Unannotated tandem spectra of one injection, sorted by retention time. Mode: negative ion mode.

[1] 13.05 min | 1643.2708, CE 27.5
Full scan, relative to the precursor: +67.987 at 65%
(168.0440, 17);(281.2490, 12);(283.2657, 6);(324.9698, 4);(795.6396, 100);(796.6434, 90);(857.8943, 6)

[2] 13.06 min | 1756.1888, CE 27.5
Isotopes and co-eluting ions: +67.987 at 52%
(133.1584, 40);(145.1470, 46);(146.8654, 50);(198.4190, 57);(203.8299, 62);(226.6905, 60);(503.0538, 90);(618.9091, 75);(778.5884, 83);(855.6416, 94);(1722.8921, 100)

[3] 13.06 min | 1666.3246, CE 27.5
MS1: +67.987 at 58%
(121.8242, 6);(149.0038, 6);(156.6459, 8);(159.4161, 7);(168.0439, 17);(168.4916, 7);(293.8028, 9);(533.2066, 11);(553.9768, 11);(571.9854, 12);(650.1866, 12);(795.6385, 87);(796.6433, 100);(863.4930, 13);(938.3627, 13);(1374.5802, 14);(1436.9866, 15)

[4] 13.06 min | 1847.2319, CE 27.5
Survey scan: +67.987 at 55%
(133.1659, 51);(143.1012, 42);(161.1408, 47);(191.2807, 59);(263.8669, 59);(357.1862, 65);(1676.2793, 100)

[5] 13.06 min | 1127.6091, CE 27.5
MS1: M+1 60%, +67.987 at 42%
(91.9764, 39);(92.1024, 10);(112.9870, 100);(180.9742, 21);(187.1747, 9);(248.9615, 18);(776.4270, 11)

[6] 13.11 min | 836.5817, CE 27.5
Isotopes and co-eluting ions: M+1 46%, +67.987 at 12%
(74.9362, 12);(91.9755, 86);(150.9232, 13);(284.2656, 14);(331.2643, 100);(397.7923, 15)

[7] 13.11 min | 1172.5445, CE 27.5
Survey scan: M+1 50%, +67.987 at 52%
(91.9757, 58);(112.9872, 100);(167.9040, 9);(180.9748, 19);(248.9596, 16);(1026.9868, 11)

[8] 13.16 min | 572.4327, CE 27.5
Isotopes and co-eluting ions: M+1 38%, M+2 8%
(91.9748, 29);(198.1213, 3);(203.9722, 4);(492.5606, 4);(511.3676, 4);(555.0128, 4);(572.4324, 100)

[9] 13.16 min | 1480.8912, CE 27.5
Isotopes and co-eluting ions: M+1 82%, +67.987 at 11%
(113.0258, 23);(118.9430, 17);(158.0464, 22);(216.1593, 17);(250.8637, 17);(306.0832, 100);(667.5085, 20);(937.4831, 23);(1050.7753, 24);(1480.8723, 65)

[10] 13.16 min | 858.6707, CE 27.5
(91.9723, 8);(91.9783, 7);(168.0442, 11);(169.0480, 6);(255.2327, 6);(279.2322, 15);(281.2495, 22);(283.2643, 34);(307.2645, 100);(309.2798, 14);(798.6417, 31)

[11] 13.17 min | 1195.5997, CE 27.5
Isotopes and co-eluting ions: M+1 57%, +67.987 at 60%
(91.9753, 100);(104.0046, 16);(112.9874, 71);(180.9737, 26);(248.9617, 17);(490.2903, 18);(1178.3210, 20)

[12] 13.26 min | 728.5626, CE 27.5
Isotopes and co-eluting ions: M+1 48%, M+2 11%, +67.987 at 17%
(279.2331, 100);(466.3302, 8)

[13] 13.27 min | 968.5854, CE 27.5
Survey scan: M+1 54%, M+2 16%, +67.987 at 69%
(91.9408, 6);(91.9723, 13);(91.9782, 10);(104.0328, 5);(107.0502, 5);(112.9873, 100);(114.0181, 6);(124.9977, 5);(248.0215, 6)

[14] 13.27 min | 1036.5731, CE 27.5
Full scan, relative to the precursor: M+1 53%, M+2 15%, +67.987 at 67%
(75.9528, 6);(91.9718, 12);(91.9780, 20);(112.9870, 100);(192.9001, 7);(921.7206, 7)

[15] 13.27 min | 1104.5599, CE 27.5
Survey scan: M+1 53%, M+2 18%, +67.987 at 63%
(91.9719, 26);(91.9782, 25);(96.9064, 8);(112.9871, 100);(120.1267, 8);(166.0256, 10);(166.8365, 10);(248.9620, 11);(327.7876, 9);(637.9846, 11);(881.4455, 12)

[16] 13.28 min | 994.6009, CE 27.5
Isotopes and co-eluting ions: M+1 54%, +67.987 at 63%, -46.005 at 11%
(91.9714, 20);(91.9776, 41);(112.9872, 100);(168.8109, 13);(258.7953, 11);(285.7567, 11);(328.2479, 11);(339.2228, 13);(375.8744, 10);(420.6774, 11);(472.9604, 13);(546.6670, 11);(582.7532, 12)

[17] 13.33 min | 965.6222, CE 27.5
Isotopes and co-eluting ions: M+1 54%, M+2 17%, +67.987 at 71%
(75.9898, 5);(91.9771, 15);(112.9872, 100);(153.1561, 5);(180.9749, 5);(413.9645, 6);(540.7361, 6);(620.1047, 6);(769.6242, 18);(882.2887, 6)

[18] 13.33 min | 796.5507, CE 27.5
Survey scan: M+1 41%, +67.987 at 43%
(78.9597, 8);(91.9779, 17);(108.9579, 5);(168.0444, 16);(279.2330, 100);(389.1902, 5);(413.6728, 5);(466.3308, 8);(728.5656, 7)

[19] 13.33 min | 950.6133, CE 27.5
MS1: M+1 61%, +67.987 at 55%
(91.9724, 41);(91.9782, 38);(112.9871, 100);(116.9785, 18);(245.9446, 17);(348.9136, 19);(375.3007, 17);(665.7802, 18);(791.7362, 19);(795.3126, 24)

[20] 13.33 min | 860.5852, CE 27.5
(60.0174, 10);(91.9770, 36);(187.8439, 12);(283.2647, 32);(284.2676, 41);(285.2720, 12);(307.2640, 81);(308.2678, 100);(309.2709, 40);(327.2342, 39);(584.7981, 14);(800.6109, 20)

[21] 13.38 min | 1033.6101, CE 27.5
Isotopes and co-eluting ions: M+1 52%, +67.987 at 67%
(91.9756, 26);(93.8699, 5);(112.9871, 100);(128.8568, 6);(135.1458, 6);(142.0388, 5);(431.7347, 6);(440.7011, 6);(468.3299, 6);(818.8930, 6);(859.9750, 6);(1004.5956, 9)

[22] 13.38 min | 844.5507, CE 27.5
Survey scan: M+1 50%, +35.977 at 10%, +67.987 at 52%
(89.0250, 21);(91.9762, 42);(96.0409, 8);(173.9786, 9);(212.1515, 9);(285.2582, 29);(329.2495, 100);(436.3045, 9);(464.3127, 19);(776.5712, 11)

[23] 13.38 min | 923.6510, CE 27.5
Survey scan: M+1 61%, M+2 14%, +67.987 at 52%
(78.8868, 8);(91.9725, 25);(91.9785, 14);(110.9717, 9);(112.9871, 100);(119.0583, 9);(120.1121, 9);(140.9307, 9);(232.1853, 9);(421.7035, 9);(496.0655, 9);(733.7028, 12);(795.6434, 12);(817.7379, 10)

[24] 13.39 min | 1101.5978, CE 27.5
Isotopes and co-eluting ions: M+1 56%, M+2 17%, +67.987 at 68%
(91.9716, 13);(91.9778, 20);(112.9871, 100);(180.9742, 22);(813.8406, 9)

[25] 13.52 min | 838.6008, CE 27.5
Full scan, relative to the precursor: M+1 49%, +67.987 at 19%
(80.9927, 7);(91.9722, 15);(91.9782, 17);(217.2540, 7);(331.2647, 100);(333.7286, 7)

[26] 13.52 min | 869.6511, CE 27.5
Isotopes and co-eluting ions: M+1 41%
(61.9883, 100);(83.8786, 7);(91.9768, 35);(94.9674, 8);(249.2317, 9);(267.8233, 8);(310.9655, 8);(316.9673, 11);(359.2959, 22);(360.2992, 25);(406.3119, 9);(815.6176, 11)

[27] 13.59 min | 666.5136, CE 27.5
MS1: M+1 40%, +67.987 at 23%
(64.9882, 7);(78.9597, 20);(91.9718, 10);(91.9773, 23);(152.9970, 43);(162.9974, 7);(241.2178, 100);(288.2931, 35);(377.2091, 12);(395.2243, 10);(468.0779, 8);(582.6584, 9)

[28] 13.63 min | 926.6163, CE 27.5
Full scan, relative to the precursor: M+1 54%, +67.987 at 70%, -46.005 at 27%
(67.0578, 9);(77.9818, 10);(91.9741, 46);(91.9794, 19);(109.0548, 11);(112.9871, 100);(161.0419, 10);(530.5219, 12)

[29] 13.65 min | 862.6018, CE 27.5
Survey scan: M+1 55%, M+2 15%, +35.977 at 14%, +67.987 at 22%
(91.9712, 31);(91.9774, 55);(303.2328, 100);(327.2343, 29);(848.6543, 17)

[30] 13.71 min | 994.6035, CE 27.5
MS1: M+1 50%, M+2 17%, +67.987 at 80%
(77.0676, 15);(79.0819, 9);(91.9749, 56);(112.9869, 100);(141.1878, 13);(183.7972, 11);(277.9797, 9);(280.8280, 10);(371.2589, 10);(545.0301, 10);(629.6539, 11)

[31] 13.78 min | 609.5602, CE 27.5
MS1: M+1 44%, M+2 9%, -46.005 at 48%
(91.9725, 100);(91.9787, 61);(335.1602, 39);(375.9763, 34);(495.0389, 44);(549.1835, 38);(595.1985, 38)

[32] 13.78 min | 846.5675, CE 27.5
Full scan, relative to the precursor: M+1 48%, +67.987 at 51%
(91.9724, 28);(91.9783, 21);(94.0819, 12);(113.9487, 14);(281.2504, 28);(285.2596, 31);(304.3583, 15);(329.2503, 100);(448.3139, 16);(466.3315, 21);(530.8604, 15);(663.0368, 14)

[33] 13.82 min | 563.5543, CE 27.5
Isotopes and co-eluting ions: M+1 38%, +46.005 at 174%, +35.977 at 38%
(66.9727, 9);(91.9729, 21);(92.9651, 9);(136.0864, 10);(297.2904, 23);(325.3224, 46);(377.1270, 11);(563.5523, 100)

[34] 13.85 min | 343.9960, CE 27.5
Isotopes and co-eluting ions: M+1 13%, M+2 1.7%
(51.0212, 20);(69.9636, 17);(77.8746, 21);(89.0824, 21);(91.9746, 100);(91.9795, 27);(103.9216, 26);(133.9416, 21);(209.0231, 22);(245.9955, 22);(256.0161, 37);(300.0051, 77);(343.9941, 38)

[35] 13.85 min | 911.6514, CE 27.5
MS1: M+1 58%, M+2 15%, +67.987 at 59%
(79.8762, 5);(84.0034, 6);(90.0107, 6);(91.9730, 24);(91.9790, 14);(92.0433, 6);(101.8759, 6);(112.9872, 100);(191.9924, 7);(276.3289, 6);(707.4633, 7);(740.3656, 7);(774.1583, 7);(783.6403, 17)

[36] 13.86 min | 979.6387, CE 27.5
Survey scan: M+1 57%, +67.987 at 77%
(89.0160, 9);(91.9736, 44);(107.8590, 8);(112.9870, 100);(783.6375, 19);(874.0772, 11)

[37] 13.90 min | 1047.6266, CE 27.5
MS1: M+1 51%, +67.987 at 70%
(91.9739, 66);(112.9871, 100);(134.9463, 14);(139.9367, 13);(157.1180, 14);(320.6736, 14);(582.2502, 18)

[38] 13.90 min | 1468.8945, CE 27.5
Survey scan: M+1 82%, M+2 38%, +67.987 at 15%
(101.0255, 11);(113.0261, 7);(116.0369, 7);(143.0362, 6);(154.0523, 6);(158.0468, 22);(161.0470, 5);(179.0574, 4);(202.0739, 4);(218.0684, 10);(262.0932, 8);(306.0832, 100);(634.6133, 7);(796.6757, 5);(958.7214, 10);(1161.7987, 25);(1468.8898, 90)

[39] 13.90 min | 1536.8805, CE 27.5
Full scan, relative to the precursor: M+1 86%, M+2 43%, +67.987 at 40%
(117.6603, 6);(126.7305, 6);(137.8919, 6);(158.0472, 9);(306.0837, 60);(310.0534, 8);(328.0657, 27);(468.7244, 8);(834.9525, 7);(1091.7625, 8);(1161.7935, 22);(1309.8899, 7);(1468.8827, 100);(1469.2208, 6)

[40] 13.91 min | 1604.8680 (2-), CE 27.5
(306.0829, 20);(328.0648, 14);(362.7827, 6);(1161.7966, 17);(1468.8967, 100);(1469.8442, 9);(2659.5603, 8)

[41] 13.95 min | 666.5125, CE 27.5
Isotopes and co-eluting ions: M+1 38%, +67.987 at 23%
(74.0844, 6);(78.9594, 25);(91.9771, 29);(152.9970, 40);(219.2154, 7);(241.2173, 100);(261.9237, 7);(288.2931, 30);(377.2104, 18);(389.7791, 7);(395.2211, 12);(424.9660, 8)

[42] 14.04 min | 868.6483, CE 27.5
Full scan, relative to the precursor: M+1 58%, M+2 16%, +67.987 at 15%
(82.8897, 7);(91.9719, 12);(91.9772, 23);(117.9833, 5);(182.8100, 6);(193.0939, 8);(331.2641, 100);(494.3632, 10);(649.4324, 6);(808.6218, 8)

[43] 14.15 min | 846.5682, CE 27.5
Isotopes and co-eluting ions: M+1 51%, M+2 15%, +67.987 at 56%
(89.9808, 8);(91.9754, 39);(92.0637, 8);(94.0520, 10);(161.1427, 8);(281.2487, 54);(283.2636, 10);(295.2638, 34);(297.2802, 25);(331.2646, 100)

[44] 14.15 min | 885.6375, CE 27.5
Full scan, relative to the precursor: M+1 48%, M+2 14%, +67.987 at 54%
(91.9765, 70);(112.9874, 100);(256.0510, 15);(283.2638, 16);(463.6831, 16);(488.5748, 15);(646.0241, 15)

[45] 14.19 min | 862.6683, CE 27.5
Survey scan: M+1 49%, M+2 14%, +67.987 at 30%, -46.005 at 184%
(91.9738, 100);(180.8286, 25);(230.2377, 31);(370.1534, 29);(410.3633, 36);(506.7757, 30);(632.1779, 29)

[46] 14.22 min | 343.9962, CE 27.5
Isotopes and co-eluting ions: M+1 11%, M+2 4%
(91.9722, 50);(91.9781, 69);(145.9954, 33);(211.8137, 29);(256.0151, 71);(271.7978, 36);(286.9887, 37);(300.0053, 100);(343.9991, 55)

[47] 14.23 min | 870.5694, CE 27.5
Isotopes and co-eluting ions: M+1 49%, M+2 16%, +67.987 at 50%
(75.1057, 15);(91.9727, 49);(91.9789, 32);(168.0441, 24);(238.2123, 17);(283.2427, 52);(327.2324, 100);(332.3410, 21);(380.2947, 17);(492.3485, 33);(595.5778, 23)

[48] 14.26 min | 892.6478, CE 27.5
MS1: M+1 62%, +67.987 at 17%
(75.8796, 16);(91.9752, 83);(155.0618, 16);(177.7861, 18);(192.1675, 19);(240.9082, 17);(274.1082, 17);(283.2438, 52);(303.2333, 100);(327.2324, 74);(428.8515, 20);(515.1632, 18);(522.3880, 27);(523.0975, 21);(534.1296, 18);(546.3917, 25);(557.2947, 23)

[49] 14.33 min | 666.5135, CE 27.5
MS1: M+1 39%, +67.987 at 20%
(52.9348, 6);(78.9595, 27);(91.9729, 11);(91.9787, 13);(152.9969, 47);(241.2179, 100);(288.2930, 41);(377.2103, 18);(395.2209, 13)

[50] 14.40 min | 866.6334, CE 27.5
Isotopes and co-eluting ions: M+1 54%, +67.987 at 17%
(86.0958, 8);(91.9751, 36);(129.1035, 7);(259.2430, 9);(303.2335, 100);(473.5398, 9);(520.3769, 14);(655.0428, 8);(664.6866, 8);(696.4133, 9);(721.8674, 9);(724.6707, 9)

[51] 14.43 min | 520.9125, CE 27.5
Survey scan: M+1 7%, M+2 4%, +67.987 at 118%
(55.4404, 31);(57.0779, 31);(57.5580, 37);(63.6982, 33);(69.7554, 32);(73.3217, 37);(91.9740, 100);(112.9873, 52)

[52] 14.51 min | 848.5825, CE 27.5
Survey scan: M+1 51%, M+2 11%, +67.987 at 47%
(91.9748, 24);(94.1219, 5);(110.8642, 5);(146.0594, 5);(184.0208, 5);(331.2645, 100);(403.8113, 6);(466.3332, 8);(780.5944, 12)

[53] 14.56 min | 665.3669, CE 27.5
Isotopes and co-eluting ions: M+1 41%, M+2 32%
(91.9722, 50);(91.9781, 57);(111.9067, 25);(235.2923, 26);(317.6743, 31);(414.7298, 35);(462.0426, 30);(619.3558, 61);(621.3739, 100)

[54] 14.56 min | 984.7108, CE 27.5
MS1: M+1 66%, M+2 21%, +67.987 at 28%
(91.9724, 24);(91.9788, 15);(259.2423, 6);(283.2643, 32);(295.0352, 6);(303.2327, 100);(331.2657, 13);(612.5460, 6);(671.6165, 6);(766.5441, 10)

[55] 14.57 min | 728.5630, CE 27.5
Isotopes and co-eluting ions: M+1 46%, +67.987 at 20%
(91.9735, 8);(281.2484, 100);(464.3184, 7)

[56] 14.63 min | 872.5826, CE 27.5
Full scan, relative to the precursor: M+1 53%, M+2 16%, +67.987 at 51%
(61.9939, 13);(91.9765, 72);(181.1135, 16);(283.2425, 58);(300.2052, 16);(303.2335, 100);(327.2338, 84);(327.7860, 21);(358.9362, 17);(494.3618, 35);(518.3616, 26)

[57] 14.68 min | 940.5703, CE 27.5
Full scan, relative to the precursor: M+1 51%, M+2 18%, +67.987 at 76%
(91.9759, 32);(124.0133, 18);(303.2336, 65);(327.2339, 100);(355.1292, 25);(494.3651, 26);(753.3172, 20);(767.3145, 20);(777.5142, 22);(804.5865, 42);(827.5835, 23)

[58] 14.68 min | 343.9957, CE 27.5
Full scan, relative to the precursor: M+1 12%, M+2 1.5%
(91.9743, 59);(256.0168, 67);(283.9054, 38);(300.0061, 100);(343.9943, 82)

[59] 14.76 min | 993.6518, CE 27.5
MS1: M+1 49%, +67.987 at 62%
(91.9758, 11);(112.9872, 100);(180.9736, 5);(797.6562, 17)

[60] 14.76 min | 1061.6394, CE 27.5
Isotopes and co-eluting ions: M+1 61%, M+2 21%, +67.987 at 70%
(91.9721, 5);(91.9783, 6);(112.9871, 100);(180.9747, 9);(797.6594, 7)

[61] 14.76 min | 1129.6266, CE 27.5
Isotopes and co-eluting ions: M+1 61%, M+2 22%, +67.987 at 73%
(91.9739, 21);(112.9871, 100);(180.9742, 20);(248.9604, 16);(1097.8149, 5)

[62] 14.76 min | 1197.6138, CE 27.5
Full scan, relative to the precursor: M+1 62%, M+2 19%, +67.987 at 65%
(91.9740, 20);(112.9872, 100);(180.9743, 15);(248.9614, 20);(380.8430, 6);(569.6863, 6);(1040.6104, 7);(1075.7059, 6)

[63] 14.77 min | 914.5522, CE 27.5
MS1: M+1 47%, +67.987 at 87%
(64.9853, 6);(91.9770, 29);(222.8330, 7);(263.2549, 7);(303.2326, 100);(492.3473, 24);(672.3095, 8);(736.8265, 7);(761.8655, 7);(778.5803, 12)

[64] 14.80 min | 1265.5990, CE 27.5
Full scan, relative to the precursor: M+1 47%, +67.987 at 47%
(91.9765, 66);(112.9870, 100);(180.9737, 24);(247.2664, 13);(248.9609, 33);(358.3246, 14);(449.1136, 13);(551.9194, 15);(573.8452, 17);(1147.0289, 17)

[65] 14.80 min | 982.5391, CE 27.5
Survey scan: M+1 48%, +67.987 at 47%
(91.9760, 100);(99.8748, 21);(250.8830, 19);(288.7940, 25);(303.2343, 91);(546.1963, 23);(617.8105, 27);(943.9858, 24)

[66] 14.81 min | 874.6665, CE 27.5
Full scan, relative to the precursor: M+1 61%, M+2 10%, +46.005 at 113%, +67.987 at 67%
(61.9883, 100);(91.9736, 32);(140.1145, 8);(151.0092, 8);(168.0449, 10);(255.2233, 8);(611.3394, 8);(797.6514, 12)

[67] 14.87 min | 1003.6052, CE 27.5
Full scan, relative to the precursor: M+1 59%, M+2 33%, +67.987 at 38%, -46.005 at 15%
(91.9763, 100);(146.9400, 77);(190.9291, 34);(432.3531, 26);(436.8077, 23);(449.8922, 26);(507.6024, 22)

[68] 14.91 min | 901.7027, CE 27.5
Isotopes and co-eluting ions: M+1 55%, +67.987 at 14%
(89.0249, 100);(91.9746, 13);(168.0445, 28);(252.8656, 10);(576.6125, 12);(797.6546, 74);(812.0005, 12);(876.1799, 14)

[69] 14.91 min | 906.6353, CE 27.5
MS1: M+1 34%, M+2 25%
(91.9762, 59);(170.8878, 11);(370.0690, 12);(906.6339, 100)

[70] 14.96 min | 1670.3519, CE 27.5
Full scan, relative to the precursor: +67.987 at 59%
(168.0445, 9);(797.6551, 100)

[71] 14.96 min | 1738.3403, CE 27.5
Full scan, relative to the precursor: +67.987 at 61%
(145.5868, 5);(162.7053, 6);(170.0738, 6);(177.6396, 8);(214.2001, 7);(797.6567, 100);(798.6623, 54);(876.4575, 10)

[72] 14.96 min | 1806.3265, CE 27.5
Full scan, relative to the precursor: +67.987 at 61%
(134.2477, 9);(156.8295, 11);(180.9749, 11);(186.9129, 11);(222.1193, 13);(258.0439, 17);(336.6332, 14);(649.4948, 17);(684.7037, 21);(748.3331, 19);(797.6528, 100);(798.6630, 66);(1308.1401, 17)

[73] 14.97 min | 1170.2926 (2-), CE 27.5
(797.6580, 100);(798.6630, 53);(1243.5066, 43);(2205.8032, 47)

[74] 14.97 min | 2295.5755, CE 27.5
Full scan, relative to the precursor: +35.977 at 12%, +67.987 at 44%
(165.3075, 6);(165.6791, 6);(182.7803, 8);(238.6836, 7);(243.1488, 8);(261.2373, 8);(261.6252, 8);(306.0833, 46);(363.9536, 9);(675.8427, 10);(1175.8090, 24);(1482.9037, 100);(1483.9041, 47);(1632.7720, 12)

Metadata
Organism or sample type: Mus musculus
MS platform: Thermo Q Exactive Orbitrap
Medium: high-fat diet
Material: blood plasma
Treatment: vehicle
Run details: diet: HFD; chromatography: Reversed phase; Thermo Acclaim C30 (150 x 2.1mm,3um); sample source: Plasma
Title: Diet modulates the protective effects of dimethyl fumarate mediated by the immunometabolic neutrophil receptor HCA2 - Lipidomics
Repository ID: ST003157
